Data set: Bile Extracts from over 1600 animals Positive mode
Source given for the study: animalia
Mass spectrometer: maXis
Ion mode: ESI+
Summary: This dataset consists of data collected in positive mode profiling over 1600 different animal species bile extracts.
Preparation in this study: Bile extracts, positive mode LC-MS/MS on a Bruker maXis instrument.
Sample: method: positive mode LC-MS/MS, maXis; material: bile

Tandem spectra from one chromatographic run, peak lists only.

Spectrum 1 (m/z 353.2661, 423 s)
m/e | Intensity
:--- | :---
95.0875 | 31
107.0862 | 34
121.1014 | 32
124.9989 | 110
147.1146 | 22
184.0731 | 999
185.0767 | 57
256.2669 | 21
264.2672 | 177
265.2636 | 26

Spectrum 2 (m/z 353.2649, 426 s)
m/e | Intensity
:--- | :---
95.0896 | 71
124.9993 | 59
166.0863 | 38
167.0189 | 39
184.0726 | 999
185.0804 | 103
264.2701 | 217
265.2740 | 65
331.2132 | 70
353.2663 | 166

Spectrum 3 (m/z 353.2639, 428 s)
m/e | Intensity
:--- | :---
95.0878 | 55
96.0816 | 46
104.1075 | 88
105.0534 | 41
125.0020 | 204
184.0716 | 999
185.0800 | 62
264.2593 | 199
265.2763 | 67
353.2687 | 327

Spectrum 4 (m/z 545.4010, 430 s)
m/e | Intensity
:--- | :---
104.1021 | 35
184.0719 | 35
195.0073 | 45
341.3046 | 127
375.1707 | 34
443.2490 | 39
461.2562 | 168
462.2692 | 64
487.2698 | 39
545.3994 | 999

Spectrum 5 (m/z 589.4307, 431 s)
m/e | Intensity
:--- | :---
176.9850 | 35
184.0715 | 53
264.2741 | 33
337.1699 | 32
341.2997 | 39
365.0966 | 32
461.2520 | 46
504.3264 | 31
509.2787 | 55
589.4262 | 999

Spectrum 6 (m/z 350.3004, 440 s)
m/e | Intensity
:--- | :---
95.0705 | 46
124.9987 | 190
184.0727 | 999
185.0727 | 49
264.2688 | 186
265.2548 | 49
278.2355 | 44
350.2964 | 528

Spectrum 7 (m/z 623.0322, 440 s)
m/e | Intensity
:--- | :---
331.9497 | 169
393.9748 | 241
415.9791 | 123
455.9828 | 177
475.9938 | 203
477.9922 | 423
540.0058 | 999
541.0155 | 128
558.0162 | 323
623.0324 | 857

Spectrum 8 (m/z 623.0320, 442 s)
m/e | Intensity
:--- | :---
393.9743 | 274
413.9802 | 177
415.9694 | 195
455.9782 | 206
475.9930 | 272
477.9919 | 332
540.0078 | 999
541.0133 | 163
558.0191 | 343
623.0269 | 802

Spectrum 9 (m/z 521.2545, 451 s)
m/e | Intensity
:--- | :---
104.1095 | 18
125.0006 | 25
184.0725 | 216
447.2235 | 19
449.2686 | 40
462.2424 | 67
463.2508 | 19
493.2581 | 35
494.2614 | 22
521.2538 | 999

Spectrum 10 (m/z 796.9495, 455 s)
m/e | Intensity
:--- | :---
146.9834 | 75
184.0730 | 999
186.0762 | 262
204.0862 | 937
205.0892 | 79
264.2671 | 106
366.1379 | 138
518.4889 | 75
536.5027 | 117
794.5650 | 126

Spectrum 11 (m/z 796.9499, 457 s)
m/e | Intensity
:--- | :---
146.9813 | 134
184.0727 | 999
185.0747 | 58
204.0860 | 244
611.4985 | 63
734.5204 | 62
735.4862 | 134
736.4830 | 57
793.5891 | 85
794.5617 | 244

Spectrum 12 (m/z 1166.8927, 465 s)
m/e | Intensity
:--- | :---
146.9785 | 176
184.0722 | 174
625.5170 | 176
749.5118 | 298
750.5101 | 124
808.4205 | 69
808.5859 | 999
809.5823 | 500
810.5825 | 282
811.6003 | 87

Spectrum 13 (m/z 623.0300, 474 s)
m/e | Intensity
:--- | :---
331.9441 | 162
351.9632 | 179
393.9718 | 327
415.9692 | 212
455.9870 | 256
475.9920 | 157
477.9897 | 561
540.0046 | 999
558.0229 | 389
623.0327 | 988

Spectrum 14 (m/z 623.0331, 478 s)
m/e | Intensity
:--- | :---
393.9637 | 252
413.9707 | 151
415.9785 | 130
455.9855 | 319
475.9902 | 176
477.9825 | 330
540.0056 | 959
541.0095 | 171
558.0173 | 338
623.0339 | 999

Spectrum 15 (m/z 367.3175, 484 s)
m/e | Intensity
:--- | :---
121.1079 | 29
123.1183 | 28
125.0006 | 67
165.9888 | 41
183.9931 | 28
184.0720 | 999
264.2654 | 583
265.2674 | 119
321.2006 | 29
365.1402 | 49

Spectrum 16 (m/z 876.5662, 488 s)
m/e | Intensity
:--- | :---
146.9813 | 999
184.0723 | 476
264.2710 | 243
603.5353 | 264
625.5137 | 414
626.5145 | 391
749.5018 | 623
750.5123 | 249
808.5744 | 886
809.5864 | 565

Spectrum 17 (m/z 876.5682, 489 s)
m/e | Intensity
:--- | :---
146.9825 | 896
184.0728 | 396
264.2654 | 237
603.5343 | 300
625.5120 | 474
626.5132 | 364
749.5046 | 676
808.5734 | 999
809.5869 | 417
810.5991 | 274

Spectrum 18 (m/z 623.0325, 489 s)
m/e | Intensity
:--- | :---
351.9619 | 132
393.9675 | 185
413.9744 | 145
455.9861 | 273
475.9959 | 172
477.9879 | 380
540.0055 | 999
541.0068 | 137
558.0202 | 326
623.0320 | 864

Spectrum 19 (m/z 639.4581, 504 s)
m/e | Intensity
:--- | :---
250.2469 | 130
252.2677 | 99
253.2728 | 65
264.2304 | 101
264.2661 | 999
265.2726 | 146
282.2772 | 163
283.2681 | 68
637.4543 | 75
639.4553 | 667

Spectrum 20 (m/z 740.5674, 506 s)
m/e | Intensity
:--- | :---
146.9813 | 256
184.0743 | 999
464.2836 | 70
558.5102 | 107
559.4805 | 72
597.4928 | 133
598.4943 | 71
681.4824 | 75
683.4767 | 74
740.5623 | 933

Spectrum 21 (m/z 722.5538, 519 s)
m/e | Intensity
:--- | :---
135.1105 | 10
184.0414 | 26
184.0738 | 228
185.0745 | 20
285.2993 | 11
538.5092 | 11
539.4999 | 16
542.4792 | 20
556.5165 | 11
722.5524 | 999

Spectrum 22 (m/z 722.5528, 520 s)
m/e | Intensity
:--- | :---
184.0726 | 123
203.0517 | 12
266.2842 | 7
284.2993 | 8
538.4780 | 10
539.5135 | 17
542.4931 | 15
543.4926 | 8
560.4869 | 8
722.5518 | 999

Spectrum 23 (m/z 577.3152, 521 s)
m/e | Intensity
:--- | :---
476.2508 | 26
507.2829 | 25
535.1342 | 34
535.2681 | 999
536.2712 | 346
537.2781 | 74
577.3132 | 705

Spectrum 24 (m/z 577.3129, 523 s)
m/e | Intensity
:--- | :---
439.4185 | 20
463.2812 | 40
476.2357 | 26
535.2697 | 999
536.2685 | 383
537.2267 | 33
537.2792 | 51
577.3141 | 731

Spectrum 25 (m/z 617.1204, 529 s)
m/e | Intensity
:--- | :---
134.9992 | 61
225.0375 | 87
299.0654 | 124
301.0489 | 71
301.0725 | 62
355.0717 | 93
357.0802 | 72
579.4385 | 63
600.5353 | 77
617.1182 | 999

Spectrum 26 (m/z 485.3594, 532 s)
m/e | Intensity
:--- | :---
157.0034 | 36
158.9625 | 40
184.8895 | 49
265.2589 | 33
301.2778 | 33
421.2359 | 49
485.3582 | 999

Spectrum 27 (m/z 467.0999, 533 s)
m/e | Intensity
:--- | :---
95.0870 | 55
135.0038 | 304
199.1437 | 60
329.1474 | 67
329.1776 | 95
338.2593 | 63
446.3618 | 60
465.2375 | 55
465.3480 | 102
467.1022 | 999

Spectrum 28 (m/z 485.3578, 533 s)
m/e | Intensity
:--- | :---
146.9868 | 105
202.1134 | 53
218.9115 | 56
226.9529 | 62
302.8359 | 64
321.1475 | 56
421.2088 | 70
441.3385 | 76
447.3398 | 162
485.3548 | 999

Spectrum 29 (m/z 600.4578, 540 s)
m/e | Intensity
:--- | :---
200.9497 | 125
218.9266 | 47
227.1283 | 43
532.4701 | 999
533.4006 | 85
533.4579 | 213
533.4768 | 228
534.4269 | 45
534.4849 | 58
598.6262 | 143

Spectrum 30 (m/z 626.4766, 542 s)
m/e | Intensity
:--- | :---
216.9240 | 37
263.2379 | 39
297.2818 | 38
494.2809 | 62
558.3758 | 70
558.4868 | 999
559.4839 | 295
560.5000 | 38
623.0318 | 105
623.9952 | 54

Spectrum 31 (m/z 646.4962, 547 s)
m/e | Intensity
:--- | :---
135.0074 | 86
164.8932 | 52
200.9475 | 50
510.2914 | 51
576.4943 | 584
577.4958 | 333
578.4203 | 165
578.5055 | 999
579.5103 | 372
580.5027 | 122

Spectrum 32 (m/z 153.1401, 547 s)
m/e | Intensity
:--- | :---
98.0815 | 75
125.1072 | 275
153.1398 | 999

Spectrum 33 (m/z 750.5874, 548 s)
m/e | Intensity
:--- | :---
146.9802 | 147
184.0724 | 440
185.0709 | 42
361.2728 | 71
362.2696 | 25
547.4592 | 48
569.4589 | 72
570.4992 | 36
693.4355 | 43
750.5842 | 999

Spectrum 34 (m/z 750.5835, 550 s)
m/e | Intensity
:--- | :---
146.9805 | 504
158.9660 | 595
184.0716 | 926
226.9481 | 277
361.2791 | 141
546.4838 | 256
547.4792 | 172
569.4545 | 281
693.4443 | 204
750.5756 | 999

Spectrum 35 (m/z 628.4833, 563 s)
m/e | Intensity
:--- | :---
560.4980 | 999
561.4048 | 26
561.5013 | 400
562.5097 | 102

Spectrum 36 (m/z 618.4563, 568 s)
m/e | Intensity
:--- | :---
351.9582 | 57
393.9650 | 52
413.9746 | 52
540.0030 | 176
558.0168 | 82
560.4039 | 77
560.4971 | 999
561.4998 | 246
562.5102 | 61
616.4675 | 59

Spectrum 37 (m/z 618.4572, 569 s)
m/e | Intensity
:--- | :---
393.9661 | 92
475.9773 | 79
477.9948 | 75
540.0010 | 190
558.0029 | 82
560.4152 | 169
560.5056 | 999
561.4485 | 99
561.5025 | 305
615.5121 | 95

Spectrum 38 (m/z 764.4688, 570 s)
m/e | Intensity
:--- | :---
120.9611 | 97
158.9640 | 999
164.0084 | 243
184.0712 | 544
226.9514 | 878
421.2283 | 110
560.5108 | 537
561.5022 | 318
621.4871 | 296
762.5110 | 144

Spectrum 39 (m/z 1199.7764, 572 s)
m/e | Intensity
:--- | :---
216.9217 | 44
226.9541 | 65
495.2738 | 37
560.5042 | 30
561.4811 | 43
663.4435 | 33
778.5363 | 44
808.5790 | 36
828.5424 | 45
1199.7751 | 999

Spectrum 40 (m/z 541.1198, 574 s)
m/e | Intensity
:--- | :---
256.2628 | 814
257.2675 | 205
264.2694 | 999
265.2692 | 210
266.2812 | 771
284.2941 | 964
285.2955 | 208
522.5208 | 702
523.5209 | 257
541.1174 | 517

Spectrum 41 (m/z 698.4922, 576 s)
m/e | Intensity
:--- | :---
226.9555 | 29
560.4998 | 132
561.5110 | 86
562.5164 | 999
563.4156 | 29
563.5225 | 317
564.5181 | 87
645.3597 | 138
646.3457 | 29
646.3845 | 57

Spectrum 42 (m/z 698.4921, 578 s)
m/e | Intensity
:--- | :---
226.9394 | 29
494.2912 | 49
560.5079 | 162
561.5065 | 138
562.3327 | 28
562.5202 | 999
563.5225 | 493
564.5128 | 93
574.5220 | 65
645.3743 | 166

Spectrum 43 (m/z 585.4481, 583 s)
m/e | Intensity
:--- | :---
244.8472 | 46
244.9611 | 54
256.2375 | 50
306.2285 | 53
411.1381 | 47
511.3767 | 60
529.3198 | 45
529.3819 | 104
583.4248 | 89
585.4462 | 999

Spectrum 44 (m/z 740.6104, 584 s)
m/e | Intensity
:--- | :---
95.0881 | 37
184.0708 | 55
313.2695 | 74
599.4950 | 189
600.5029 | 74
672.5475 | 237
672.6210 | 999
673.6315 | 580
674.6332 | 102
725.5892 | 43

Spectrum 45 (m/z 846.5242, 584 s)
m/e | Intensity
:--- | :---
146.9802 | 661
158.9638 | 226
226.9506 | 599
573.4797 | 182
595.4713 | 537
596.4626 | 170
719.4551 | 562
720.4603 | 179
778.5364 | 999
779.5407 | 450

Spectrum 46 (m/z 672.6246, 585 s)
m/e | Intensity
:--- | :---
200.9512 | 12
368.2083 | 9
421.2253 | 10
601.5350 | 10
602.5185 | 8
669.6220 | 12
670.5184 | 8
670.6248 | 10
670.7130 | 8
672.6221 | 999

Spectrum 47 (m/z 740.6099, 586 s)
m/e | Intensity
:--- | :---
200.9498 | 48
313.2717 | 160
314.2748 | 43
599.5035 | 133
600.4868 | 77
672.6260 | 999
673.6265 | 455
674.5495 | 41
674.6474 | 169
725.5801 | 43

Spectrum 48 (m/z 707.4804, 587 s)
m/e | Intensity
:--- | :---
184.0750 | 115
200.9543 | 41
302.2112 | 36
574.4979 | 35
574.5400 | 36
575.4907 | 42
639.4929 | 999
640.5043 | 320
641.4692 | 50
641.4918 | 64

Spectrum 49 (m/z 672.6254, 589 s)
m/e | Intensity
:--- | :---
200.9456 | 7
270.9630 | 7
494.2726 | 10
657.5032 | 32
669.4456 | 9
670.4966 | 7
670.5557 | 11
670.6584 | 9
670.6979 | 7
672.6265 | 999

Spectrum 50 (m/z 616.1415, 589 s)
m/e | Intensity
:--- | :---
239.0954 | 96
240.0956 | 78
241.0939 | 97
285.0121 | 64
287.0073 | 83
301.0596 | 88
356.0704 | 81
357.0657 | 183
358.0675 | 108
616.1403 | 999

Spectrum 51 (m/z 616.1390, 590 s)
m/e | Intensity
:--- | :---
167.0571 | 100
239.0958 | 136
240.0944 | 101
241.0935 | 118
287.0060 | 115
301.0570 | 108
356.0688 | 80
357.0663 | 176
358.0630 | 127
616.1385 | 999

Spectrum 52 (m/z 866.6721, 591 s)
m/e | Intensity
:--- | :---
146.9836 | 104
158.9645 | 128
216.9206 | 53
226.9530 | 74
613.5069 | 61
665.5026 | 44
672.6109 | 55
796.5728 | 55
809.5695 | 50
866.6690 | 999

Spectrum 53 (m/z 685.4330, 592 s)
m/e | Intensity
:--- | :---
685.4334 | 999

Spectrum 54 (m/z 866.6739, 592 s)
m/e | Intensity
:--- | :---
146.9800 | 80
158.9661 | 161
199.1222 | 52
202.1794 | 77
216.9230 | 54
218.9177 | 55
737.5037 | 51
796.5807 | 83
802.5399 | 60
866.6692 | 999

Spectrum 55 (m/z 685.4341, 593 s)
m/e | Intensity
:--- | :---
685.4339 | 999

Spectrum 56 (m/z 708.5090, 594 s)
m/e | Intensity
:--- | :---
439.1992 | 231
495.2654 | 999
496.2655 | 381
551.3247 | 882
552.3352 | 308
607.3953 | 688
608.3931 | 405
639.5016 | 393
663.4539 | 376
664.4661 | 245

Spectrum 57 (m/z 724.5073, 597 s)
m/e | Intensity
:--- | :---
588.5312 | 535
589.5349 | 191
590.5311 | 40
685.4338 | 999
686.4390 | 354
687.4424 | 56

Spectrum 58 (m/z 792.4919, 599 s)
m/e | Intensity
:--- | :---
146.9836 | 184
158.9312 | 76
158.9637 | 999
164.0090 | 185
184.0745 | 391
226.9514 | 907
588.5310 | 518
589.5233 | 213
613.5215 | 70
737.5199 | 106

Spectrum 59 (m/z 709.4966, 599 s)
m/e | Intensity
:--- | :---
495.2625 | 147
496.2668 | 100
551.3318 | 98
588.5236 | 159
589.5331 | 115
607.3855 | 170
608.3882 | 90
641.4064 | 111
641.5067 | 999
642.5183 | 399

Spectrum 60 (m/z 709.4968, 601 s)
m/e | Intensity
:--- | :---
495.2532 | 174
551.3326 | 111
552.3376 | 81
640.5612 | 405
641.3503 | 102
641.5085 | 999
642.5074 | 341
643.5153 | 183
663.4684 | 93
707.5906 | 80

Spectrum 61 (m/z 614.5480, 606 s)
m/e | Intensity
:--- | :---
135.0046 | 105
216.9244 | 59
239.1014 | 76
264.2616 | 57
286.9947 | 81
300.0579 | 96
355.0630 | 66
612.5357 | 81
612.6411 | 215
614.5474 | 999

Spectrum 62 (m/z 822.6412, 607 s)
m/e | Intensity
:--- | :---
146.9797 | 69
158.9655 | 80
184.0704 | 77
226.9498 | 76
264.2693 | 57
421.2321 | 193
422.2461 | 38
752.5258 | 45
753.5334 | 69
822.6411 | 999

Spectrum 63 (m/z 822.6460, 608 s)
m/e | Intensity
:--- | :---
146.9853 | 150
184.0731 | 74
226.9532 | 37
264.2735 | 40
421.1883 | 38
421.2324 | 125
422.2417 | 42
569.4304 | 32
752.5263 | 37
822.6445 | 999

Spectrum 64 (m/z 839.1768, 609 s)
m/e | Intensity
:--- | :---
146.9834 | 228
158.9680 | 125
184.0671 | 68
226.9506 | 209
301.0617 | 90
355.0436 | 71
355.0714 | 94
595.4684 | 86
778.5428 | 72
839.1795 | 999

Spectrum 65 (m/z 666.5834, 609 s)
m/e | Intensity
:--- | :---
135.0034 | 73
226.9591 | 78
264.2727 | 90
309.2776 | 56
311.2892 | 360
312.3015 | 222
313.2919 | 54
663.5854 | 58
664.5926 | 67
666.5792 | 999

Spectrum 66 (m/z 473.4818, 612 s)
m/e | Intensity
:--- | :---
135.0030 | 94
263.2419 | 28
276.2497 | 84
277.2573 | 39
291.2783 | 274
292.2846 | 44
318.2702 | 24
319.3105 | 48
397.2686 | 35
473.4816 | 999

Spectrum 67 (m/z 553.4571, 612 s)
m/e | Intensity
:--- | :---
158.9659 | 78
216.9231 | 84
226.9550 | 100
321.1395 | 84
494.2896 | 78
550.4868 | 85
550.6262 | 999
551.5667 | 148
551.6361 | 793
553.4548 | 269

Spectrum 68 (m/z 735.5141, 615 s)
m/e | Intensity
:--- | :---
184.0738 | 40
226.9590 | 26
602.5466 | 112
603.5414 | 41
667.5258 | 999
668.5303 | 453
669.5292 | 91
733.5309 | 24

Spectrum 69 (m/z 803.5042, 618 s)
m/e | Intensity
:--- | :---
146.9817 | 193
158.9642 | 117
184.0722 | 551
226.9520 | 88
602.5535 | 42
619.4773 | 73
620.4752 | 45
667.5254 | 999
668.5323 | 520
669.5326 | 107

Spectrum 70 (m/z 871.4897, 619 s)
m/e | Intensity
:--- | :---
146.9821 | 110
158.9641 | 879
226.9504 | 999
667.4882 | 105
667.5240 | 154
668.5211 | 83
806.5832 | 109
806.6139 | 101
806.6601 | 138
807.6490 | 92

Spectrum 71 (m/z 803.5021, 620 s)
m/e | Intensity
:--- | :---
146.9830 | 145
158.9610 | 100
184.0730 | 724
226.9510 | 155
619.4730 | 82
620.4642 | 72
667.5247 | 999
668.4272 | 73
668.5347 | 431
669.5409 | 86

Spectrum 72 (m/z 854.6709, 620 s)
m/e | Intensity
:--- | :---
146.9805 | 106
216.9244 | 110
226.9558 | 78
607.4798 | 47
671.4970 | 66
784.4984 | 150
784.5558 | 62
785.4980 | 103
850.6427 | 48
854.6637 | 999

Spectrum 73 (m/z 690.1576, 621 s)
m/e | Intensity
:--- | :---
357.0642 | 171
359.0204 | 147
360.0245 | 149
361.0237 | 380
362.0241 | 158
625.5085 | 317
686.6121 | 228
687.6441 | 335
688.6373 | 140
690.1603 | 999

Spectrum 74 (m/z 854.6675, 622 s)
m/e | Intensity
:--- | :---
146.9786 | 70
158.9502 | 79
193.0840 | 72
226.9492 | 75
602.5467 | 90
784.4565 | 70
784.4910 | 85
785.4995 | 75
850.6479 | 60
854.6739 | 999

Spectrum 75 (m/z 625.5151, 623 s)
m/e | Intensity
:--- | :---
158.9650 | 63
216.9171 | 59
226.9524 | 120
421.2299 | 77
477.9848 | 105
540.0090 | 128
621.9260 | 74
622.0301 | 425
623.0228 | 216
625.5115 | 999

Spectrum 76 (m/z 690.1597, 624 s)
m/e | Intensity
:--- | :---
361.0108 | 377
362.0135 | 190
618.5078 | 202
619.5314 | 212
625.5120 | 689
686.4362 | 205
686.6337 | 538
687.5357 | 193
687.6451 | 554
690.1531 | 999

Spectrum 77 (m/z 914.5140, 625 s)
m/e | Intensity
:--- | :---
146.9826 | 461
158.9661 | 318
216.9233 | 141
226.9508 | 999
595.4315 | 141
595.4662 | 199
719.4630 | 263
720.4446 | 200
778.5341 | 640
779.5385 | 212

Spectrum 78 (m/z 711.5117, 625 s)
m/e | Intensity
:--- | :---
329.2453 | 79
345.2390 | 36
359.2619 | 39
510.2773 | 38
643.3039 | 37
643.3718 | 41
643.4264 | 121
643.5274 | 999
644.5306 | 372
645.5294 | 157

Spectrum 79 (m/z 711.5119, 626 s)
m/e | Intensity
:--- | :---
329.2458 | 21
403.2803 | 24
421.2295 | 22
625.4929 | 23
643.5195 | 999
644.4379 | 55
644.5282 | 456
645.4634 | 23
645.5259 | 127
646.5367 | 27

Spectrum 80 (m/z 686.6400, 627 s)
m/e | Intensity
:--- | :---
225.0448 | 273
239.0894 | 226
299.0606 | 287
355.0710 | 242
359.0257 | 322
360.0307 | 161
429.0825 | 196
617.5090 | 575
618.5076 | 404
686.6354 | 999

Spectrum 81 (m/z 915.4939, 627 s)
m/e | Intensity
:--- | :---
146.9790 | 172
158.9623 | 251
226.9506 | 999
294.9382 | 151
595.4731 | 90
643.5267 | 91
719.4498 | 110
778.5297 | 165
779.5291 | 140
780.5429 | 73

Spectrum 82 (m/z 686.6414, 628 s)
m/e | Intensity
:--- | :---
167.0566 | 143
225.0387 | 189
239.0975 | 223
359.0263 | 255
360.0209 | 167
361.0166 | 100
617.5133 | 814
618.5112 | 380
619.5090 | 129
686.6405 | 999

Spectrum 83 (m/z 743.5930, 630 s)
m/e | Intensity
:--- | :---
184.0726 | 153
600.5142 | 85
617.4461 | 60
617.5018 | 54
674.6207 | 169
675.5881 | 81
678.5004 | 49
678.6066 | 216
679.6114 | 83
743.5922 | 999

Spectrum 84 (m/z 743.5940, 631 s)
m/e | Intensity
:--- | :---
123.0435 | 62
184.0534 | 43
184.0725 | 65
599.5055 | 64
674.6157 | 219
675.6072 | 139
675.6551 | 62
678.5993 | 206
679.5959 | 62
743.5954 | 999

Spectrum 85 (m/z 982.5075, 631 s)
m/e | Intensity
:--- | :---
146.9858 | 102
158.9659 | 348
226.9524 | 999
294.9384 | 101
595.4771 | 165
596.4725 | 105
719.4698 | 205
720.4839 | 129
778.5352 | 501
779.5474 | 218

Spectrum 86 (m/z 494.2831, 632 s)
m/e | Intensity
:--- | :---
492.2685 | 46
494.2872 | 999

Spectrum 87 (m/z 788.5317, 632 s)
m/e | Intensity
:--- | :---
120.9706 | 78
164.0069 | 190
184.0728 | 999
185.0712 | 76
647.4891 | 117
648.4894 | 85
651.5317 | 103
718.6699 | 83
719.6626 | 98
745.4747 | 71

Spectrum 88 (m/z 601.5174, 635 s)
m/e | Intensity
:--- | :---
107.0922 | 49
200.9577 | 97
201.1837 | 49
264.2676 | 60
270.9772 | 96
599.4860 | 131
601.5164 | 999

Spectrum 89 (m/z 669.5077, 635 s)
m/e | Intensity
:--- | :---
135.0032 | 127
270.9760 | 90
279.2709 | 92
311.2939 | 532
312.2983 | 190
601.5184 | 999
602.5126 | 376
603.5142 | 156
666.6285 | 96
667.5180 | 90

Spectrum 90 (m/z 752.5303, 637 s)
m/e | Intensity
:--- | :---
146.9835 | 34
184.0730 | 498
569.4480 | 37
616.3727 | 32
616.4258 | 38
616.5611 | 999
617.5672 | 445
618.5715 | 77
686.6307 | 89
687.6338 | 29

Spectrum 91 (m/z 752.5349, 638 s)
m/e | Intensity
:--- | :---
146.9825 | 62
184.0721 | 266
569.4497 | 24
616.5562 | 999
617.5660 | 383
618.5670 | 93
619.5691 | 22
686.6314 | 57

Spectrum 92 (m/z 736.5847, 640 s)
m/e | Intensity
:--- | :---
184.0681 | 45
601.5147 | 35
668.4105 | 54
668.5966 | 999
669.4019 | 20
669.4715 | 70
669.5948 | 388
670.5048 | 22
670.5513 | 84
670.6115 | 105

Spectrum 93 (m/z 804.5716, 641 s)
m/e | Intensity
:--- | :---
146.9810 | 154
184.0736 | 514
619.4431 | 63
621.4845 | 85
625.5069 | 71
668.5975 | 999
669.4979 | 83
669.5965 | 395
670.5549 | 100
670.5988 | 159

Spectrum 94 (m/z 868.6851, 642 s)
m/e | Intensity
:--- | :---
146.9770 | 55
158.9671 | 306
226.9498 | 160
502.3467 | 30
616.5765 | 39
668.5989 | 80
804.5507 | 52
865.6736 | 36
866.7236 | 34
868.6907 | 999

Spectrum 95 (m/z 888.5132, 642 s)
m/e | Intensity
:--- | :---
158.9238 | 44
158.9644 | 368
226.9509 | 999
294.9246 | 42
616.5683 | 163
617.5722 | 81
820.6671 | 109
821.6681 | 74
885.5541 | 41
885.6554 | 41

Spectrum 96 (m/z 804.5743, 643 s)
m/e | Intensity
:--- | :---
146.9825 | 189
184.0752 | 313
226.9553 | 44
619.4623 | 57
621.4921 | 46
625.5186 | 39
668.5999 | 999
669.6007 | 545
670.5894 | 105
749.5151 | 33

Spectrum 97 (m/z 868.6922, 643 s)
m/e | Intensity
:--- | :---
146.9815 | 63
158.9655 | 136
226.9534 | 107
614.5278 | 27
620.4783 | 24
668.5869 | 133
669.6247 | 26
804.5632 | 27
866.6973 | 51
868.6901 | 999

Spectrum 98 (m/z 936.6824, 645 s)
m/e | Intensity
:--- | :---
158.9626 | 266
226.9536 | 503
668.5958 | 239
669.6030 | 115
868.6264 | 203
868.6952 | 999
869.5873 | 98
869.6899 | 416
870.6274 | 75
870.6935 | 185

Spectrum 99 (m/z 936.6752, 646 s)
m/e | Intensity
:--- | :---
146.9782 | 95
158.9659 | 155
226.9510 | 707
668.5869 | 144
669.6021 | 104
802.5461 | 77
868.4948 | 85
868.6830 | 999
869.6851 | 590
870.6579 | 93

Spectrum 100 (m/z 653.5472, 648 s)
m/e | Intensity
:--- | :---
135.0023 | 85
162.0508 | 60
202.9912 | 44
226.9445 | 46
264.2644 | 85
314.9942 | 48
315.2018 | 48
634.6638 | 57
651.5536 | 181
653.5419 | 999
